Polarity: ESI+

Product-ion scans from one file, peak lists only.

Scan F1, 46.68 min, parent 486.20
399.105 / 999, 486.200 / 749, 421.085 / 248
